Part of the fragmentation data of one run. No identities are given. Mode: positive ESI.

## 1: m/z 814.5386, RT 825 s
{"peak_mz": [173.150, 117.088, 214.153, 185.132, 177.114, 272.196, 811.588, 812.632, 467.319, 233.172, 680.450, 133.084, 505.341, 554.387, 670.949, 764.510, 231.193, 812.576, 496.330, 289.233, 728.497, 521.321, 158.088, 612.422, 679.454, 399.286, 438.294, 243.168, 285.700, 772.699, 601.422, 278.929, 583.386, 331.175, 812.448, 409.260],
 "intensity": [100, 84, 84, 81, 73, 68, 64, 60, 57, 52, 49, 47, 47, 46, 46, 45, 45, 44, 42, 42, 42, 41, 40, 40, 40, 39, 35, 35, 35, 34, 34, 34, 34, 33, 33, 33]}

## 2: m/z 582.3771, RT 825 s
{"peak_mz": [339.242, 561.485, 580.466, 289.251, 427.315, 340.238, 221.140, 116.075, 115.113, 301.207, 562.510, 276.146, 305.156, 487.331, 249.986, 327.137, 489.283, 482.427, 247.229, 265.130, 229.046, 386.248, 165.083, 173.156, 496.438, 579.662, 99.076],
 "intensity": [100, 55, 51, 45, 35, 33, 29, 29, 28, 27, 27, 26, 26, 26, 25, 25, 25, 24, 24, 24, 22, 22, 22, 22, 22, 22, 21]}

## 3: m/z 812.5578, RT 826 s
{"peak_mz": [173.148, 231.192, 115.109, 810.622, 117.088, 185.133, 273.191, 214.153, 794.540, 527.045, 429.282, 175.127, 174.156, 677.794, 738.512, 496.332, 302.212, 809.285, 215.138, 301.219, 729.008, 809.587, 468.987, 254.135, 448.974, 118.083, 390.913, 497.392, 388.281, 758.500, 186.125, 782.998, 295.264, 124.080, 210.153, 467.806],
 "intensity": [100, 74, 62, 58, 49, 45, 45, 44, 44, 36, 33, 33, 32, 29, 29, 28, 27, 27, 26, 26, 26, 26, 24, 24, 24, 24, 24, 24, 24, 24, 23, 23, 23, 23, 23, 23]}

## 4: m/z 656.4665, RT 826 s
{"peak_mz": [157.120, 215.160, 654.764, 619.492, 429.288, 177.120, 233.172, 115.072, 175.133, 621.437, 656.465, 620.512, 235.157, 273.209, 206.140, 654.388, 117.089, 251.186, 389.245, 99.080, 469.308, 545.370, 210.114, 601.366, 353.252, 321.240, 197.079, 639.481, 293.187, 396.920, 653.443, 653.785],
 "intensity": [100, 40, 36, 35, 27, 23, 19, 18, 18, 17, 16, 14, 13, 13, 11, 11, 10, 9, 9, 9, 9, 8, 8, 8, 7, 7, 7, 7, 7, 7, 7, 7]}

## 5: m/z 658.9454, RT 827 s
{"peak_mz": [157.119, 215.160, 206.136, 117.088, 233.177, 371.238, 429.282, 621.411, 99.076, 619.487, 295.194, 177.119, 411.265, 487.328, 353.226, 175.130, 158.122, 273.206, 655.446, 655.943, 177.085, 620.502, 447.281],
 "intensity": [100, 44, 37, 28, 22, 21, 19, 19, 15, 15, 12, 12, 11, 11, 10, 10, 10, 10, 10, 9, 9, 9, 9]}

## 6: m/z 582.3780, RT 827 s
{"peak_mz": [339.239, 102.124, 131.084, 369.274, 237.104, 579.479, 580.055, 103.130, 580.359, 177.117, 229.053, 199.041, 315.182, 579.409, 580.420, 579.896, 173.149, 550.344, 191.161, 340.237, 579.576, 138.133, 447.321, 116.110, 231.201, 540.261, 426.361, 419.342, 202.114, 467.297],
 "intensity": [100, 74, 34, 34, 32, 30, 30, 30, 29, 29, 29, 27, 27, 27, 27, 26, 25, 24, 24, 24, 24, 23, 22, 22, 20, 20, 20, 20, 19, 19]}

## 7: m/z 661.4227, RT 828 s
{"peak_mz": [157.120, 659.770, 429.287, 659.425, 206.136, 265.173, 371.237, 177.089, 487.320, 372.241, 99.079, 430.281, 255.160, 389.244, 505.331, 215.163],
 "intensity": [100, 82, 76, 51, 42, 41, 29, 26, 25, 25, 22, 21, 21, 19, 18, 18]}

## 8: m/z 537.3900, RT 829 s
{"peak_mz": [255.157, 256.159, 341.265, 339.249, 469.347, 479.217, 283.032, 282.294, 102.129, 267.004, 281.138, 491.182, 446.152, 313.187, 289.167, 534.434, 123.041, 249.140, 257.171, 282.274, 389.247, 395.216, 440.223],
 "intensity": [100, 18, 16, 15, 13, 13, 12, 12, 12, 12, 11, 11, 11, 10, 10, 10, 9, 9, 9, 9, 9, 9, 9]}

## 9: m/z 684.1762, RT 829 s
{"peak_mz": [359.030, 341.017, 429.086, 355.065, 221.082, 285.007, 239.094, 225.045, 207.030, 431.090, 266.999, 360.025, 357.070, 342.026, 681.268, 400.985, 418.983, 301.063, 356.071, 281.047, 682.292, 495.269, 299.060, 149.040, 682.533, 223.067, 331.210, 322.205, 447.296, 147.061, 297.106, 430.085, 267.991, 215.134, 339.238, 350.216],
 "intensity": [100, 77, 77, 57, 42, 38, 33, 29, 27, 25, 25, 23, 18, 18, 18, 16, 16, 15, 15, 14, 13, 13, 13, 13, 12, 11, 11, 11, 11, 10, 10, 10, 10, 10, 10, 9]}

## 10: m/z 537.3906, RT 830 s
{"peak_mz": [255.157, 535.429, 282.277, 183.111, 534.494, 207.180, 197.112, 268.031, 146.108, 256.154, 287.049, 201.088, 283.286, 535.503, 148.076, 465.305, 442.139, 475.373],
 "intensity": [100, 25, 24, 19, 19, 17, 16, 15, 15, 14, 14, 13, 13, 13, 13, 13, 12, 12]}

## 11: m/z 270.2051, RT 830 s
{"peak_mz": [225.161, 168.100, 226.148, 207.147, 140.102, 225.126, 227.168, 126.097, 169.082, 169.097, 167.124, 167.091, 109.086, 126.071, 141.105, 112.076, 156.103, 131.054, 98.059, 136.114, 212.097, 99.064, 170.074, 210.118, 113.093, 179.116, 225.243, 230.144, 268.182, 149.115, 212.126, 150.093, 213.147, 113.049, 215.147, 165.139],
 "intensity": [100, 52, 49, 19, 16, 11, 9, 8, 8, 7, 7, 7, 6, 5, 5, 5, 5, 4, 4, 4, 4, 4, 4, 4, 4, 4, 4, 4, 4, 4, 3, 3, 3, 3, 3, 3]}

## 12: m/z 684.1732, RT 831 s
{"peak_mz": [429.090, 355.064, 359.030, 341.014, 681.287, 221.081, 430.085, 239.092, 299.059, 225.045, 429.291, 223.061, 356.067, 496.322, 361.024, 149.047, 360.031, 353.255, 445.130, 454.662, 498.657, 146.093, 342.017, 664.449, 357.065, 635.250, 612.411, 304.180, 285.004, 630.544, 682.275, 239.130, 402.006, 519.814],
 "intensity": [100, 54, 44, 41, 25, 24, 23, 22, 19, 19, 18, 18, 16, 15, 15, 14, 13, 12, 12, 12, 12, 11, 11, 11, 10, 10, 10, 10, 10, 10, 9, 9, 9, 9]}

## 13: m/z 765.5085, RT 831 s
{"peak_mz": [763.535, 545.365, 117.091, 762.524, 762.253, 747.502, 101.067, 761.578, 761.997, 761.517, 186.097, 583.403, 728.490, 133.087, 267.168, 361.199, 389.252, 477.990, 185.127, 185.074, 744.482, 641.431, 743.781, 751.001, 396.255, 751.501, 761.735, 164.082, 747.110, 116.080, 763.024, 186.120, 435.293, 743.544, 221.137, 525.346],
 "intensity": [100, 27, 26, 19, 18, 13, 11, 11, 10, 10, 10, 10, 10, 10, 10, 9, 9, 9, 9, 9, 9, 9, 9, 9, 9, 8, 8, 8, 8, 8, 8, 8, 8, 8, 7, 7]}

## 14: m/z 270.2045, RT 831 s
{"peak_mz": [225.159, 168.099, 207.147, 226.146, 167.118, 98.061, 140.107, 169.083, 112.073, 127.091, 225.126, 169.102, 126.089, 224.129, 254.247, 141.090, 150.092, 189.100, 179.116, 141.113, 208.144, 154.078, 167.065, 191.098, 227.162, 165.144, 177.087, 157.111, 160.114, 200.868, 210.224, 103.056, 244.152, 213.164, 141.049, 213.106],
 "intensity": [100, 44, 42, 34, 24, 21, 18, 9, 9, 7, 6, 6, 6, 6, 5, 5, 5, 5, 5, 5, 5, 5, 5, 5, 4, 4, 4, 4, 4, 4, 4, 4, 4, 4, 4, 3]}

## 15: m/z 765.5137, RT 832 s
{"peak_mz": [763.515, 197.082, 751.001, 102.126, 761.580, 101.072, 546.365, 545.373, 761.507, 467.305, 762.035, 257.075, 728.510, 160.123, 175.134, 764.013, 747.232, 762.763, 209.090, 289.181, 365.257, 409.794, 619.095, 447.297, 307.205, 621.395, 173.091, 518.400, 762.557, 762.254, 635.440, 117.093, 131.072, 150.133, 409.759, 448.305],
 "intensity": [100, 27, 26, 20, 17, 17, 14, 14, 14, 13, 13, 13, 13, 12, 11, 11, 11, 11, 10, 10, 10, 10, 10, 10, 10, 10, 10, 9, 9, 9, 9, 8, 8, 8, 8, 8]}

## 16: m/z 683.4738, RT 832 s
{"peak_mz": [359.024, 341.017, 221.075, 339.246, 681.276, 277.218, 429.089, 355.075, 359.055, 400.984, 607.394, 314.195, 681.449, 161.129, 380.752, 661.469, 360.025, 194.119, 681.127, 509.337, 621.430, 642.428, 681.529, 605.642, 353.269, 563.377, 679.448, 608.396, 101.069, 155.063, 139.034, 659.767, 665.445, 172.042, 200.102, 239.100],
 "intensity": [100, 72, 51, 49, 49, 47, 43, 41, 39, 36, 34, 33, 32, 31, 31, 30, 30, 29, 29, 29, 27, 27, 27, 27, 27, 27, 25, 25, 24, 24, 24, 24, 24, 23, 23, 23]}

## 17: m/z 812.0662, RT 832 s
{"peak_mz": [185.134, 117.088, 173.157, 809.524, 809.607, 231.195, 272.193, 812.075, 389.252, 679.429, 301.217, 115.114, 175.093, 215.127, 438.293, 640.403, 626.925, 493.330, 102.067, 218.793, 266.172, 131.087, 786.561, 808.554, 445.398, 186.126, 175.130, 339.249, 567.364, 809.796, 183.203, 219.091, 487.348, 646.744],
 "intensity": [100, 67, 56, 51, 34, 31, 31, 31, 30, 26, 24, 24, 21, 21, 21, 21, 20, 20, 20, 20, 20, 19, 19, 19, 19, 18, 18, 17, 17, 17, 17, 17, 17, 17]}

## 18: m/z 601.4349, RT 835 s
{"peak_mz": [177.087, 193.118, 337.234, 295.189, 455.330, 338.232, 178.089, 456.349, 207.097, 353.261, 599.440, 367.238, 124.087, 194.114, 265.177, 343.220, 598.454, 191.095, 311.224, 354.262, 223.139, 368.247, 179.104, 226.052, 266.180, 367.193, 574.385, 313.218, 206.082, 176.997, 190.163, 415.943, 497.379, 196.105, 249.134, 297.199],
 "intensity": [100, 76, 54, 35, 25, 15, 12, 8, 8, 8, 7, 7, 6, 6, 6, 5, 5, 5, 5, 5, 5, 4, 4, 4, 4, 4, 4, 4, 4, 4, 4, 4, 4, 4, 4, 3]}

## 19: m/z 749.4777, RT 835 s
{"peak_mz": [747.486, 102.063, 747.753, 173.106, 746.548, 747.160, 467.300, 281.244, 249.906, 409.270, 101.062, 747.358, 380.248, 505.341, 745.564, 746.479, 707.462, 747.263, 729.749, 220.123, 439.309, 732.198, 747.020, 526.345, 146.093, 745.604, 561.356, 371.235, 525.347, 663.411, 244.171, 264.844, 245.133],
 "intensity": [100, 65, 63, 56, 56, 55, 50, 45, 41, 41, 41, 40, 39, 39, 39, 39, 38, 38, 37, 37, 37, 35, 34, 33, 33, 33, 32, 32, 32, 32, 31, 31, 31]}

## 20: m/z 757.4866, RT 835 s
{"peak_mz": [755.502, 728.500, 755.541, 415.942, 153.105, 197.077, 612.422, 467.812, 467.307, 754.464, 754.248, 679.459, 409.770, 124.080, 175.127, 739.994, 186.121, 554.364, 718.513, 714.150, 753.998, 747.251, 389.252, 447.294, 199.099, 701.500, 350.223, 755.627, 157.106, 202.132, 342.220, 755.419, 251.124, 351.229, 466.800, 518.350],
 "intensity": [100, 90, 89, 76, 69, 66, 61, 61, 60, 60, 59, 58, 58, 56, 56, 56, 51, 50, 50, 50, 50, 49, 47, 47, 42, 42, 41, 41, 41, 40, 40, 39, 37, 37, 37, 37]}

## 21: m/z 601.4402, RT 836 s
{"peak_mz": [177.086, 193.120, 337.236, 455.334, 295.185, 223.128, 338.232, 311.217, 209.144, 497.379, 313.172, 165.086, 279.188, 207.102, 409.273, 599.743, 194.125, 389.243, 178.077, 124.085, 306.206, 339.265, 353.258, 265.174, 297.201, 328.192, 345.193, 166.081, 293.174, 357.234, 599.431, 164.917, 193.084, 296.186, 598.430, 208.097],
 "intensity": [100, 59, 44, 29, 24, 21, 16, 9, 9, 8, 7, 7, 7, 7, 6, 6, 6, 6, 6, 6, 6, 5, 5, 5, 5, 5, 5, 5, 5, 5, 5, 5, 5, 5, 5, 5]}

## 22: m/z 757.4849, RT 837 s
{"peak_mz": [754.261, 754.514, 175.135, 755.533, 739.985, 197.084, 447.295, 371.240, 729.010, 365.762, 739.518, 438.291, 679.466, 554.372, 234.175, 577.319, 755.485, 279.148, 351.215, 753.997, 746.856, 736.475, 169.084, 525.338, 728.507, 99.077, 292.214, 187.096, 547.669, 117.053, 389.206, 604.758, 239.101, 409.784, 494.006],
 "intensity": [100, 100, 80, 78, 74, 57, 57, 55, 55, 52, 52, 52, 50, 50, 49, 49, 48, 48, 47, 47, 46, 46, 45, 45, 45, 45, 43, 42, 41, 41, 40, 40, 39, 39, 39]}

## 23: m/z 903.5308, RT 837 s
{"peak_mz": [901.598, 877.589, 900.606, 157.118, 505.343, 117.093, 102.131, 409.799, 899.768, 445.277, 467.295, 525.354, 875.577, 901.095, 650.076, 848.270, 843.525, 612.928, 513.322, 818.542, 554.879, 342.209, 777.277, 890.364, 901.782, 525.852, 175.128, 377.260, 750.987, 428.289, 590.339, 864.053, 451.214, 404.329, 496.588, 787.654],
 "intensity": [100, 62, 54, 46, 40, 37, 35, 33, 31, 31, 29, 29, 29, 29, 28, 28, 28, 28, 27, 27, 26, 26, 26, 25, 25, 25, 25, 25, 24, 24, 24, 24, 23, 23, 23, 23]}

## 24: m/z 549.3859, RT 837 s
{"peak_mz": [295.186, 325.221, 547.392, 507.376, 547.455, 280.273, 292.190, 123.047, 135.097, 291.202, 344.257, 534.188, 462.261, 365.144, 511.438, 340.193, 513.397, 207.096],
 "intensity": [100, 38, 34, 20, 17, 17, 16, 15, 15, 14, 13, 12, 12, 12, 12, 11, 11, 11]}

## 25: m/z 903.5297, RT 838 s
{"peak_mz": [901.593, 901.632, 900.595, 817.489, 900.293, 899.759, 818.507, 229.140, 342.228, 552.854, 187.109, 867.583, 590.348, 805.807, 350.217, 900.657, 149.043, 223.156, 868.101, 901.282, 759.054, 438.310, 863.568, 868.598, 186.122, 380.255, 616.064, 496.834, 899.570, 899.966, 485.088, 554.674, 853.567, 467.331, 718.409, 496.315],
 "intensity": [100, 84, 57, 43, 34, 30, 27, 27, 26, 25, 24, 23, 23, 23, 23, 22, 22, 22, 22, 22, 21, 20, 20, 20, 19, 19, 19, 18, 18, 18, 17, 17, 17, 17, 17, 17]}

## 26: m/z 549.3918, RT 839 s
{"peak_mz": [295.184, 280.268, 224.229, 225.239, 501.223, 102.127, 546.424, 296.270, 131.009, 151.142, 331.254, 122.006, 325.024, 500.275, 413.240, 230.162, 466.113, 507.342, 531.380, 547.215, 546.906, 471.956, 187.011, 532.436, 531.427, 477.293, 508.773, 517.387, 284.116, 420.328, 493.420, 157.064, 197.112, 164.993, 215.142, 432.227],
 "intensity": [100, 64, 53, 48, 44, 44, 43, 41, 40, 40, 39, 38, 38, 37, 37, 36, 36, 36, 35, 35, 33, 32, 32, 32, 31, 31, 30, 30, 30, 30, 30, 29, 29, 29, 29, 28]}

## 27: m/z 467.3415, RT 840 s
{"peak_mz": [339.243, 449.352, 207.196, 136.110, 450.355, 340.244, 465.294, 206.191, 246.191, 338.277, 239.113, 151.088, 451.293, 329.713, 110.095, 341.257, 351.237, 242.153, 353.256, 123.104, 132.982, 162.133, 270.246, 208.194, 242.194, 97.084, 210.217, 134.060, 337.227, 338.243, 124.081, 190.118, 191.162, 350.201, 158.058, 241.132],
 "intensity": [100, 94, 43, 39, 24, 18, 16, 11, 9, 8, 8, 6, 6, 6, 6, 6, 6, 5, 5, 5, 5, 5, 5, 4, 4, 4, 4, 4, 4, 4, 4, 4, 4, 4, 4, 4]}

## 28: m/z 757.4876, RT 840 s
{"peak_mz": [233.174, 186.124, 754.505, 409.273, 755.507, 291.212, 525.852, 371.240, 244.167, 447.292, 739.491, 554.370, 496.335, 721.507, 175.131, 215.139, 117.087, 389.249, 448.289, 622.417, 157.101, 155.066, 185.140, 733.779, 553.372, 755.030, 437.281, 158.097, 737.507, 612.909, 754.766, 548.363, 381.262, 725.483, 642.432, 740.252],
 "intensity": [100, 72, 69, 61, 59, 52, 47, 45, 45, 45, 45, 41, 41, 40, 38, 36, 36, 34, 33, 32, 30, 30, 30, 29, 29, 29, 28, 28, 28, 27, 27, 26, 26, 26, 25, 25]}

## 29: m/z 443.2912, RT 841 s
{"peak_mz": [150.059, 341.187, 405.205, 317.124, 440.318, 103.121, 364.122, 397.289, 316.187, 400.269, 385.114, 208.175, 336.196, 345.933],
 "intensity": [100, 89, 89, 88, 86, 82, 78, 74, 72, 71, 70, 69, 66, 66]}

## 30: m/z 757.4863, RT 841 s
{"peak_mz": [233.173, 754.256, 117.090, 755.536, 739.745, 755.835, 157.103, 175.131, 679.460, 438.288, 755.237, 505.334, 389.232, 487.322, 302.215, 131.089, 291.211, 604.411, 172.105, 611.930, 754.526, 370.002, 736.735, 409.249, 740.970, 124.932, 342.213, 523.240, 244.164, 324.680, 733.687, 741.213, 755.051, 448.284, 525.344],
 "intensity": [100, 80, 76, 70, 57, 57, 53, 53, 51, 42, 39, 38, 37, 37, 36, 34, 33, 33, 32, 32, 32, 30, 30, 29, 29, 29, 28, 28, 27, 27, 27, 27, 27, 27, 27]}

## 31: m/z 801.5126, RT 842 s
{"peak_mz": [798.533, 797.530, 799.377, 496.322, 799.543, 173.151, 799.873, 438.290, 784.022, 215.142, 795.553, 799.592, 233.176, 799.094, 201.121, 419.263, 747.535, 197.117, 244.174, 117.089, 263.187, 525.848, 784.517, 621.411, 342.721, 798.801, 175.113, 147.099, 156.103, 409.264, 429.270, 351.220],
 "intensity": [100, 92, 70, 64, 63, 59, 52, 50, 50, 47, 43, 42, 40, 40, 39, 36, 35, 35, 35, 34, 33, 32, 32, 32, 31, 31, 31, 31, 30, 30, 30, 29]}

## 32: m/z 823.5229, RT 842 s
{"peak_mz": [765.552, 766.546, 806.042, 819.871, 820.534, 819.212, 763.531, 820.790, 191.125, 820.105, 438.288, 764.517, 791.746, 803.771, 819.565, 438.780, 821.072, 465.275, 767.549, 810.064, 821.281, 758.256, 799.515, 133.080, 820.055, 426.099, 800.192, 809.144, 821.523, 795.550, 202.002, 186.117, 177.108, 805.517, 282.185, 435.941],
 "intensity": [100, 68, 52, 50, 44, 44, 38, 35, 32, 32, 31, 30, 29, 27, 27, 26, 26, 25, 25, 25, 24, 24, 24, 23, 23, 22, 22, 22, 22, 22, 21, 21, 21, 20, 20, 20]}

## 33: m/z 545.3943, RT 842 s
{"peak_mz": [291.188, 292.191, 305.206, 210.217, 109.097, 489.330, 262.207, 216.919, 148.934, 268.949, 358.217, 543.355, 224.235, 476.359, 293.122, 273.152, 295.186, 230.083, 347.206, 542.689, 542.031, 433.174, 342.996, 429.271, 337.234, 204.056, 542.520, 357.247, 485.383, 211.094, 399.789, 417.069, 258.924, 475.014],
 "intensity": [100, 40, 14, 13, 12, 12, 12, 11, 10, 10, 10, 10, 10, 10, 10, 9, 9, 8, 8, 8, 8, 8, 8, 8, 8, 8, 8, 7, 7, 7, 7, 7, 7, 7]}

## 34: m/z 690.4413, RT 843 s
{"peak_mz": [688.782, 688.431, 687.446, 674.449, 688.113, 623.419, 157.121, 641.442, 687.970, 206.138, 389.253, 612.405, 686.445, 411.271, 429.280, 381.248, 616.448, 235.166, 674.867, 273.207, 553.331, 265.192, 525.238, 679.455, 314.198],
 "intensity": [100, 38, 34, 28, 23, 19, 18, 16, 16, 15, 15, 13, 13, 13, 12, 12, 12, 12, 12, 11, 11, 11, 11, 11, 11]}

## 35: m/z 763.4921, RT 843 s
{"peak_mz": [761.768, 761.495, 101.070, 759.539, 761.576, 729.982, 760.508, 750.751, 377.224, 673.093, 727.512, 737.511, 751.517, 735.484, 158.962, 438.309, 728.492, 409.773, 740.803, 761.145, 381.246, 233.179, 760.117, 761.257, 173.100, 340.164, 380.747, 760.775, 313.217, 376.914, 738.501, 321.660, 274.882, 482.652, 525.863, 581.354],
 "intensity": [100, 42, 42, 29, 21, 18, 17, 16, 15, 12, 12, 12, 12, 12, 11, 11, 11, 10, 10, 10, 10, 10, 10, 10, 9, 9, 9, 9, 9, 9, 9, 9, 9, 9, 9, 9]}

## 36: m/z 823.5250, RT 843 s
{"peak_mz": [765.545, 764.540, 763.532, 821.377, 766.561, 820.315, 233.168, 820.557, 641.446, 574.417, 612.913, 819.545, 539.245, 805.546, 173.104, 194.115, 161.123, 821.549, 737.497, 191.127, 819.878, 821.191, 696.447, 814.552, 445.288, 812.278, 803.440, 208.125, 820.816, 819.498, 800.194, 175.143, 201.120, 613.405, 806.784, 377.246],
 "intensity": [100, 96, 83, 77, 55, 54, 44, 42, 42, 41, 41, 39, 37, 35, 34, 34, 30, 30, 29, 28, 28, 27, 27, 27, 27, 27, 26, 25, 25, 25, 25, 24, 24, 23, 23, 23]}

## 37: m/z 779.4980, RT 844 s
{"peak_mz": [776.264, 762.258, 775.533, 765.023, 761.761, 777.494, 273.188, 777.991, 776.528, 762.000, 439.290, 216.928, 458.299, 762.505, 743.273, 389.249, 447.294, 146.090, 409.264, 448.292, 197.787, 597.901, 663.688, 199.096, 769.261, 725.861, 215.141, 226.145, 137.106, 302.196, 716.285, 775.772, 554.371, 776.028],
 "intensity": [100, 86, 82, 62, 58, 56, 56, 55, 55, 52, 51, 51, 50, 49, 48, 47, 45, 41, 40, 39, 39, 39, 38, 38, 37, 36, 36, 36, 34, 34, 34, 34, 34, 33]}

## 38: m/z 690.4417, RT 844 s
{"peak_mz": [688.782, 687.439, 157.118, 688.447, 688.470, 380.241, 688.005, 226.947, 554.395, 437.290, 116.085, 584.397, 675.474, 215.166, 688.124, 680.478, 651.455, 656.175, 272.851, 605.747],
 "intensity": [100, 41, 29, 23, 23, 21, 15, 14, 14, 13, 12, 12, 12, 12, 12, 11, 11, 11, 11, 10]}

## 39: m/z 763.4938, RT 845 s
{"peak_mz": [761.769, 761.502, 746.987, 761.572, 102.127, 759.553, 525.856, 747.503, 438.284, 760.521, 747.246, 272.099, 712.131, 728.490, 380.239, 728.994, 761.166, 410.270, 258.081, 173.090, 483.974, 101.067, 119.085, 487.824, 760.891, 743.305, 409.264, 513.411, 389.255, 611.365, 612.415, 760.946, 751.246, 313.199, 744.497, 750.519],
 "intensity": [100, 74, 37, 26, 24, 23, 22, 22, 21, 21, 21, 21, 21, 20, 20, 20, 19, 19, 19, 19, 19, 18, 18, 18, 18, 17, 17, 17, 16, 16, 16, 16, 15, 15, 15, 15]}

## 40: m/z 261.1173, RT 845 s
{"peak_mz": [190.151, 105.063, 216.119, 109.077, 244.090, 151.103, 162.077, 219.169, 186.054, 221.153, 179.124, 184.097],
 "intensity": [100, 89, 86, 75, 73, 68, 68, 62, 61, 61, 60, 59]}

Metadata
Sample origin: Pseudoalteromonas sp.
Acquired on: maXis
Strain: CO302Y
Treatment: monoculture (no partner)
Extract: ethyl acetate
Medium: M1 agar
Dataset: Pseudoalteromonas sp. genome mining.
Tags: Pseudoalteromonas PKS NRPS
